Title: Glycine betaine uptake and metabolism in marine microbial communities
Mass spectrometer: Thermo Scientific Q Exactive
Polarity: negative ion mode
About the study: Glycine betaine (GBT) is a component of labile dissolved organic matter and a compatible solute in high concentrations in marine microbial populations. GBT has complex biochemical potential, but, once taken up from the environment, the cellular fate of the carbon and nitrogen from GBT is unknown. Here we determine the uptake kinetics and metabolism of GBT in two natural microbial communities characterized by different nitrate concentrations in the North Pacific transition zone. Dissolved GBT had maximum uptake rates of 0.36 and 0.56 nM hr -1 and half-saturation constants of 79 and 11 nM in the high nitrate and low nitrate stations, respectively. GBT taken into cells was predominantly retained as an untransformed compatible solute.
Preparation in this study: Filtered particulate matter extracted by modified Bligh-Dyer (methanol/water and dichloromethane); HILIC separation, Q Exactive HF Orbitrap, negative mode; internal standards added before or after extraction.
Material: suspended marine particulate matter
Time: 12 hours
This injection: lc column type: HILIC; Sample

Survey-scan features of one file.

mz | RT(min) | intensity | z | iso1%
79.9561 | 5.01 | 1.2e5 | - | -
65.0133 | 5.03 | 1.1e6 | - | -
91.0289 | 5.03 | 1.0e6 | - | -
60.9826 | 5.03 | 9.2e5 | - | -
92.0242 | 5.03 | 7.4e5 | - | -
68.0129 | 5.03 | 5.0e5 | - | -
110.0347 | 5.03 | 3.9e5 | - | -
95.0238 | 5.03 | 2.8e5 | - | -
108.0191 | 5.03 | 2.2e5 | - | -
65.9972 | 5.03 | 2.0e5 | - | -
114.0185 | 5.03 | 1.9e5 | - | -
111.0188 | 5.03 | 1.7e5 | - | -
134.0713 | 5.03 | 1.6e5 | - | -
108.0555 | 5.03 | 1.6e5 | - | -
161.0824 | 5.03 | 1.4e5 | - | -
184.0620 | 5.03 | 1.3e5 | - | -
239.1126 | 5.03 | 1.0e5 | - | -
114.9350 | 5.04 | 6.1e5 | - | -
560.8759 | 5.06 | 2.3e5 | - | -
95.9830 | 5.06 | 1.8e5 | - | -
97.0395 | 5.07 | 2.1e5 | - | -
61.0085 | 5.09 | 2.5e5 | - | -
60.9733 | 5.09 | 1.6e5 | - | -
60.9836 | 5.11 | 9.0e5 | - | -
311.1687 | 5.11 | 1.6e5 | - | -
180.0894 | 5.12 | 1.6e5 | - | -
141.0003 | 5.12 | 1.2e5 | - | -
61.0271 | 5.14 | 3.0e5 | - | -
129.0546 | 5.17 | 1.3e5 | - | -
60.8695 | 5.18 | 6.8e5 | - | -
213.0725 | 5.18 | 2.0e5 | - | -
122.9664 | 5.18 | 9.7e4 | - | -
129.0910 | 5.21 | 1.8e5 | - | -
175.0617 | 5.23 | 3.0e5 | - | -
184.9770 | 5.23 | 1.7e5 | - | -
87.0075 | 5.23 | 1.1e5 | - | -
162.9592 | 5.23 | 1.1e5 | - | -
261.0962 | 5.24 | 4.1e5 | - | -
96.9588 | 5.24 | 1.3e5 | - | -
120.0556 | 5.26 | 1.1e6 | - | -
145.0509 | 5.26 | 9.3e5 | - | -
105.0446 | 5.26 | 7.1e5 | - | -
121.0508 | 5.26 | 6.9e5 | - | -
130.0400 | 5.26 | 6.8e5 | - | -
157.0510 | 5.26 | 6.0e5 | - | -
171.0667 | 5.26 | 5.7e5 | - | -
133.0508 | 5.26 | 5.6e5 | - | -
186.0778 | 5.26 | 5.4e5 | - | -
118.0399 | 5.26 | 5.3e5 | - | -
123.0552 | 5.26 | 5.2e5 | - | -
159.0667 | 5.26 | 4.6e5 | - | -
148.0506 | 5.26 | 4.5e5 | - | -
134.0349 | 5.26 | 4.1e5 | - | -
146.0713 | 5.26 | 4.0e5 | - | -
189.0775 | 5.26 | 2.8e5 | - | -
177.0774 | 5.26 | 2.2e5 | - | -
107.0239 | 5.26 | 2.1e5 | - | -
112.9360 | 5.26 | 1.3e5 | - | -
60.8695 | 5.28 | 6.5e5 | - | -
61.0267 | 5.28 | 3.1e5 | - | -
114.9350 | 5.31 | 6.1e5 | - | -
164.0344 | 5.31 | 2.5e5 | - | -
72.0078 | 5.31 | 1.8e5 | - | -
117.0182 | 5.31 | 1.5e5 | - | -
100.0392 | 5.31 | 1.2e5 | - | -
94.0286 | 5.32 | 1.4e5 | - | -
88.0027 | 5.32 | 1.2e5 | - | -
134.0461 | 5.34 | 8.0e5 | - | -
131.0352 | 5.34 | 3.0e5 | - | -
140.9852 | 5.35 | 1.8e5 | - | -
60.9827 | 5.38 | 8.6e5 | - | -
185.9695 | 5.38 | 4.0e5 | - | -
96.9761 | 5.40 | 1.3e5 | - | -
227.9302 | 5.43 | 2.3e5 | - | -
61.0173 | 5.44 | 6.7e5 | - | -
105.0446 | 5.46 | 9.0e5 | - | -
136.0505 | 5.46 | 8.8e5 | - | -
82.0286 | 5.46 | 8.4e5 | - | -
121.0508 | 5.46 | 7.9e5 | - | -
68.0129 | 5.46 | 7.7e5 | - | -
123.0553 | 5.46 | 7.4e5 | - | -
163.0615 | 5.46 | 7.3e5 | - | -
111.0552 | 5.46 | 6.7e5 | - | -
81.0445 | 5.46 | 6.1e5 | - | -
134.0349 | 5.46 | 6.1e5 | - | -
95.0239 | 5.46 | 5.6e5 | - | -
97.0395 | 5.46 | 4.0e5 | - | -
99.0187 | 5.46 | 3.6e5 | - | -
61.0166 | 5.52 | 9.9e5 | - | -
61.0013 | 5.52 | 7.3e5 | - | -
61.0271 | 5.52 | 3.4e5 | - | -
213.0724 | 5.52 | 1.7e5 | - | -
60.9738 | 5.52 | 1.5e5 | - | -
60.8695 | 5.54 | 6.7e5 | - | -
132.0556 | 5.55 | 1.0e6 | - | -
120.0556 | 5.55 | 6.3e5 | - | -
114.9350 | 5.55 | 6.1e5 | - | -
145.0509 | 5.55 | 5.9e5 | - | -
130.0399 | 5.55 | 4.4e5 | - | -
129.0910 | 5.57 | 1.8e5 | - | -
61.0046 | 5.60 | 2.5e5 | - | -
199.0363 | 5.60 | 1.6e5 | - | -
60.9569 | 5.61 | 3.1e5 | - | -
95.9789 | 5.61 | 2.2e5 | - | -
114.9350 | 5.63 | 5.6e5 | - | -
120.0555 | 5.66 | 1.0e6 | - | -
91.0289 | 5.66 | 9.6e5 | - | -
121.0508 | 5.66 | 7.4e5 | - | -
145.0509 | 5.66 | 7.3e5 | - | -
134.0349 | 5.66 | 5.2e5 | - | -
123.0552 | 5.66 | 5.1e5 | - | -
163.0615 | 5.66 | 4.6e5 | - | -
148.0506 | 5.66 | 4.0e5 | - | -
122.9663 | 5.66 | 1.1e5 | - | -
89.0232 | 5.69 | 1.0e6 | - | -
123.9009 | 5.69 | 1.1e5 | - | -
100.0392 | 5.71 | 8.2e4 | - | -
114.9350 | 5.72 | 6.6e5 | - | -
61.0048 | 5.72 | 2.3e5 | - | -
281.2484 | 5.72 | 1.2e5 | - | -
325.1841 | 5.72 | 1.1e5 | - | -
228.9316 | 5.74 | 1.7e5 | - | -
102.0548 | 5.74 | 1.6e5 | - | -
227.2013 | 5.74 | 1.5e5 | - | -
188.9387 | 5.75 | 1.6e5 | - | -
134.0349 | 5.75 | 1.4e5 | - | -
60.8695 | 5.77 | 8.0e5 | - | -
60.9781 | 5.77 | 1.9e5 | - | -
141.0004 | 5.77 | 1.1e5 | - | -
336.3271 | 5.77 | 7.0e4 | - | -
61.0043 | 5.80 | 2.5e5 | - | -
239.1130 | 5.80 | 8.4e4 | - | -
114.9350 | 5.83 | 6.1e5 | - | -
172.0065 | 5.83 | 1.6e5 | - | -
60.9566 | 5.85 | 3.2e5 | - | -
162.9591 | 5.85 | 2.6e5 | - | -
135.9440 | 5.86 | 3.7e5 | - | -
112.9980 | 5.86 | 1.8e5 | - | -
87.0075 | 5.86 | 1.2e5 | - | -
154.0864 | 5.89 | 1.4e5 | - | -
82.0286 | 5.92 | 4.7e5 | - | -
114.0185 | 5.92 | 2.0e5 | - | -
60.9671 | 5.94 | 6.8e5 | - | -
111.0188 | 5.94 | 2.0e5 | - | -
96.0079 | 5.94 | 1.4e5 | - | -
92.0494 | 5.95 | 2.1e5 | - | -
227.9302 | 5.95 | 2.1e5 | - | -
65.0133 | 5.98 | 7.8e5 | - | -
100.0392 | 5.98 | 1.4e5 | - | -
128.0342 | 5.98 | 1.3e5 | - | -
202.0729 | 6.00 | 2.1e5 | - | -
96.9761 | 6.00 | 1.6e5 | - | -
96.9589 | 6.00 | 1.1e5 | - | -
60.8695 | 6.01 | 7.6e5 | - | -
214.0802 | 6.01 | 2.2e5 | - | -
336.3275 | 6.03 | 1.1e5 | - | -
120.0555 | 6.04 | 8.5e5 | - | -
61.0172 | 6.04 | 7.8e5 | - | -
121.0508 | 6.04 | 7.5e5 | - | -
105.0446 | 6.04 | 6.5e5 | - | -
130.0399 | 6.04 | 6.2e5 | - | -
131.0352 | 6.04 | 5.5e5 | - | -
157.0510 | 6.04 | 5.5e5 | - | -
186.0779 | 6.04 | 5.1e5 | - | -
122.0348 | 6.04 | 4.1e5 | - | -
134.0349 | 6.04 | 3.6e5 | - | -
138.0662 | 6.04 | 3.5e5 | - | -
175.0618 | 6.04 | 3.5e5 | - | -
198.0779 | 6.04 | 3.4e5 | - | -
162.0664 | 6.04 | 3.2e5 | - | -
144.0557 | 6.04 | 3.0e5 | - | -
95.0238 | 6.04 | 2.8e5 | - | -
189.0773 | 6.04 | 2.6e5 | - | -
135.0662 | 6.04 | 2.4e5 | - | -
185.0824 | 6.04 | 2.1e5 | - | -
173.0459 | 6.04 | 2.1e5 | - | -
121.0395 | 6.04 | 2.0e5 | - | -
227.9258 | 6.04 | 2.0e5 | - | -
239.1062 | 6.04 | 1.8e5 | - | -
311.1688 | 6.04 | 1.5e5 | - | -
87.0187 | 6.04 | 9.8e4 | - | -
216.0248 | 6.04 | 8.3e4 | - | -
65.0133 | 6.06 | 1.1e6 | - | -
92.0242 | 6.06 | 8.0e5 | - | -
136.0505 | 6.06 | 7.4e5 | - | -
163.0615 | 6.06 | 7.0e5 | - | -
133.0509 | 6.06 | 6.4e5 | - | -
123.0552 | 6.06 | 6.3e5 | - | -
68.0129 | 6.06 | 6.3e5 | - | -
171.0667 | 6.06 | 6.2e5 | - | -
159.0666 | 6.06 | 6.0e5 | - | -
82.0286 | 6.06 | 6.0e5 | - | -
148.0505 | 6.06 | 5.9e5 | - | -
124.0505 | 6.06 | 5.1e5 | - | -
81.0445 | 6.06 | 4.9e5 | - | -
150.0663 | 6.06 | 4.9e5 | - | -
118.0399 | 6.06 | 4.6e5 | - | -
110.0347 | 6.06 | 3.7e5 | - | -
177.0773 | 6.06 | 3.6e5 | - | -
108.0555 | 6.06 | 3.0e5 | - | -
96.0555 | 6.06 | 3.0e5 | - | -
97.0395 | 6.06 | 2.3e5 | - | -
162.0776 | 6.06 | 2.1e5 | - | -
112.9844 | 6.06 | 8.3e4 | - | -
227.9294 | 6.11 | 2.0e5 | - | -
60.9732 | 6.12 | 1.8e5 | - | -
88.0027 | 6.12 | 1.2e5 | - | -
72.0078 | 6.15 | 1.3e5 | - | -
281.9973 | 6.17 | 1.5e5 | - | -
115.0388 | 6.17 | 1.0e5 | - | -
61.0166 | 6.18 | 8.6e5 | - | -
114.9350 | 6.20 | 5.8e5 | - | -
216.0250 | 6.20 | 1.7e5 | - | -
336.3272 | 6.20 | 1.1e5 | - | -
126.9969 | 6.21 | 3.6e5 | - | -
76.9687 | 6.21 | 3.4e5 | - | -
61.0267 | 6.21 | 3.1e5 | - | -
132.0556 | 6.23 | 9.9e5 | - | -
120.0556 | 6.23 | 6.5e5 | - | -
145.0509 | 6.23 | 6.4e5 | - | -
105.0446 | 6.23 | 4.7e5 | - | -
171.0667 | 6.23 | 4.5e5 | - | -
92.0241 | 6.23 | 4.2e5 | - | -
186.0778 | 6.23 | 3.5e5 | - | -
118.0399 | 6.23 | 3.3e5 | - | -
136.0505 | 6.23 | 3.2e5 | - | -
61.0060 | 6.23 | 1.9e5 | - | -
122.0349 | 6.23 | 1.8e5 | - | -
325.1841 | 6.23 | 1.4e5 | - | -
189.0773 | 6.23 | 1.2e5 | - | -
82.0286 | 6.24 | 4.4e5 | - | -
65.9972 | 6.24 | 2.7e5 | - | -
114.0185 | 6.24 | 1.4e5 | - | -
61.0172 | 6.26 | 7.0e5 | - | -
154.0864 | 6.26 | 1.8e5 | - | -
193.0500 | 6.28 | 2.0e5 | - | -
101.0232 | 6.28 | 1.1e5 | - | -
120.0556 | 6.31 | 5.5e5 | - | -
130.0400 | 6.31 | 5.3e5 | - | -
121.0508 | 6.31 | 5.0e5 | - | -
133.0508 | 6.31 | 4.6e5 | - | -
171.0667 | 6.31 | 4.5e5 | - | -
147.0666 | 6.31 | 4.0e5 | - | -
173.0824 | 6.31 | 2.5e5 | - | -
162.0664 | 6.31 | 2.2e5 | - | -
156.1020 | 6.31 | 2.0e5 | - | -
177.0773 | 6.31 | 1.6e5 | - | -
128.0342 | 6.31 | 1.2e5 | - | -
61.9910 | 6.31 | 1.2e5 | - | -
117.0546 | 6.31 | 1.0e5 | - | -
60.9778 | 6.33 | 1.8e5 | - | -
135.0664 | 6.33 | 1.2e5 | - | -
126.9969 | 6.35 | 5.4e5 | - | -
60.9574 | 6.35 | 1.9e5 | - | -
87.0075 | 6.35 | 1.2e5 | - | -
123.9009 | 6.35 | 9.7e4 | - | -
293.1759 | 6.38 | 3.4e5 | - | -
63.9994 | 6.38 | 1.6e5 | - | -
325.1842 | 6.40 | 1.1e5 | - | -
96.9762 | 6.40 | 1.1e5 | - | -
336.3274 | 6.40 | 8.0e4 | - | -
60.9667 | 6.41 | 1.1e6 | - | -
60.9827 | 6.41 | 1.0e6 | - | -
87.0187 | 6.41 | 1.1e5 | - | -
126.9860 | 6.43 | 2.6e5 | - | -
106.9796 | 6.43 | 9.2e4 | - | -
213.0726 | 6.44 | 1.4e5 | - | -
126.9969 | 6.46 | 6.4e5 | - | -
97.0395 | 6.46 | 1.1e5 | - | -
61.0358 | 6.48 | 3.3e5 | - | -
100.0392 | 6.48 | 8.4e4 | - | -
144.9566 | 6.49 | 8.9e4 | - | -
109.0395 | 6.51 | 9.1e5 | - | -
120.0556 | 6.52 | 8.1e5 | - | -
121.0508 | 6.52 | 5.8e5 | - | -
130.0400 | 6.52 | 5.6e5 | - | -
118.0399 | 6.52 | 5.4e5 | - | -
171.0667 | 6.52 | 4.7e5 | - | -
131.0352 | 6.52 | 4.6e5 | - | -
157.0510 | 6.52 | 4.5e5 | - | -
148.0506 | 6.52 | 3.9e5 | - | -
107.0238 | 6.52 | 2.4e5 | - | -
146.0714 | 6.52 | 1.9e5 | - | -
79.9561 | 6.52 | 1.6e5 | - | -
137.9395 | 6.54 | 1.8e5 | - | -
560.8754 | 6.54 | 1.8e5 | - | -
114.9350 | 6.55 | 5.8e5 | - | -
96.0079 | 6.55 | 1.1e5 | - | -
237.1242 | 6.57 | 5.6e5 | - | -
162.0777 | 6.57 | 1.4e5 | - | -
61.0173 | 6.58 | 7.5e5 | - | -
188.9387 | 6.58 | 1.2e5 | - | -
90.9701 | 6.58 | 8.8e4 | - | -
227.2013 | 6.60 | 1.8e5 | - | -
141.0003 | 6.60 | 1.3e5 | - | -
126.9970 | 6.63 | 7.3e5 | - | -
157.0115 | 6.63 | 9.7e4 | - | -
60.9829 | 6.64 | 1.1e6 | - | -
114.9350 | 6.64 | 5.2e5 | - | -
61.0041 | 6.64 | 2.6e5 | - | -
146.9724 | 6.64 | 1.7e5 | - | -
111.0188 | 6.64 | 1.5e5 | - | -
100.0392 | 6.64 | 1.1e5 | - | -
239.1062 | 6.64 | 9.2e4 | - | -
239.1128 | 6.64 | 8.1e4 | - | -
82.0398 | 6.66 | 9.4e5 | - | -
68.0130 | 6.66 | 5.1e5 | - | -
159.0667 | 6.66 | 3.9e5 | - | -
122.0348 | 6.66 | 3.2e5 | - | -
138.0661 | 6.66 | 2.8e5 | - | -
65.9972 | 6.66 | 2.7e5 | - | -
173.0823 | 6.66 | 1.9e5 | - | -
239.1398 | 6.66 | 1.9e5 | - | -
170.1179 | 6.66 | 1.9e5 | - | -
133.0396 | 6.66 | 1.3e5 | - | -
135.0665 | 6.66 | 1.2e5 | - | -
325.1843 | 6.66 | 8.5e4 | - | -
145.0509 | 6.69 | 1.0e6 | - | -
65.0133 | 6.69 | 7.9e5 | - | -
92.0242 | 6.69 | 7.3e5 | - | -
136.0505 | 6.69 | 4.5e5 | - | -
147.0666 | 6.69 | 4.2e5 | - | -
81.0445 | 6.69 | 3.9e5 | - | -
110.0348 | 6.69 | 3.8e5 | - | -
157.0510 | 6.69 | 3.8e5 | - | -
124.0505 | 6.69 | 3.6e5 | - | -
210.0589 | 6.69 | 2.4e5 | - | -
108.0555 | 6.69 | 2.4e5 | - | -
99.0188 | 6.69 | 2.4e5 | - | -
125.0345 | 6.69 | 2.1e5 | - | -
108.0191 | 6.69 | 1.8e5 | - | -
161.0451 | 6.69 | 1.2e5 | - | -
101.0232 | 6.72 | 1.2e5 | - | -
61.0270 | 6.74 | 2.8e5 | - | -
172.9572 | 6.74 | 1.4e5 | - | -
61.0096 | 6.74 | 1.4e5 | - | -
72.0078 | 6.75 | 1.5e5 | - | -
63.9994 | 6.75 | 1.4e5 | - | -
61.0019 | 6.77 | 6.3e5 | - | -
121.0508 | 6.77 | 4.7e5 | - | -
131.0353 | 6.77 | 4.3e5 | - | -
172.0620 | 6.77 | 2.3e5 | - | -
177.0774 | 6.77 | 2.0e5 | - | -
117.9275 | 6.77 | 1.5e5 | - | -
60.9734 | 6.77 | 1.5e5 | - | -
125.9936 | 6.77 | 1.3e5 | - | -
88.0027 | 6.78 | 1.5e5 | - | -
122.9664 | 6.78 | 1.0e5 | - | -
126.9969 | 6.80 | 8.2e5 | - | -
162.9591 | 6.80 | 1.3e5 | - | -
194.9052 | 6.83 | 1.9e5 | - | -
72.9918 | 6.83 | 1.6e5 | - | -
60.8694 | 6.85 | 4.6e5 | - | -
126.9970 | 6.86 | 4.8e5 | - | -
164.0344 | 6.86 | 1.9e5 | - | -
74.9926 | 6.86 | 1.2e5 | - | -
96.9762 | 6.86 | 1.0e5 | - | -
145.0509 | 6.88 | 6.6e5 | - | -
65.9972 | 6.88 | 2.7e5 | - | -
74.0234 | 6.88 | 1.8e5 | - | -
97.0395 | 6.88 | 1.5e5 | - | -
100.0392 | 6.88 | 1.2e5 | - | -
149.0459 | 6.88 | 1.1e5 | - | -
138.0186 | 6.89 | 1.1e5 | - | -
215.1283 | 6.91 | 1.2e5 | - | -
96.0079 | 6.91 | 1.2e5 | - | -
220.7663 | 6.92 | 1.5e5 | - | -
61.0165 | 6.94 | 1.1e6 | - | -
121.0504 | 6.96 | 3.9e5 | - | -
72.0079 | 6.96 | 1.6e5 | - | -
107.0432 | 6.97 | 4.7e5 | - | -
92.0241 | 6.97 | 4.3e5 | - | -
356.8755 | 6.99 | 1.2e5 | - | -
134.0349 | 7.00 | 1.0e6 | - | -
120.0555 | 7.00 | 9.1e5 | - | -
148.0506 | 7.00 | 7.9e5 | - | -
171.0668 | 7.00 | 7.5e5 | - | -
159.0667 | 7.00 | 7.2e5 | - | -
122.0348 | 7.00 | 7.2e5 | - | -
118.0399 | 7.00 | 7.1e5 | - | -
163.0616 | 7.00 | 6.9e5 | - | -
147.0666 | 7.00 | 6.6e5 | - | -
175.0617 | 7.00 | 6.6e5 | - | -
157.0510 | 7.00 | 6.4e5 | - | -
105.0446 | 7.00 | 6.4e5 | - | -
130.0399 | 7.00 | 6.2e5 | - | -
136.0505 | 7.00 | 6.0e5 | - | -
123.0552 | 7.00 | 5.2e5 | - | -
150.0663 | 7.00 | 5.0e5 | - | -
249.9700 | 7.00 | 4.5e5 | - | -
90.0085 | 7.00 | 4.3e5 | - | -
189.0772 | 7.00 | 4.2e5 | - | -
162.0663 | 7.00 | 3.7e5 | - | -
144.0556 | 7.00 | 3.0e5 | - | -
187.0617 | 7.00 | 2.9e5 | - | -
173.0823 | 7.00 | 2.8e5 | - | -
96.0555 | 7.00 | 1.5e5 | - | -
152.0456 | 7.00 | 1.3e5 | - | -
111.0189 | 7.00 | 9.9e4 | - | -
96.9761 | 7.00 | 8.8e4 | - | -
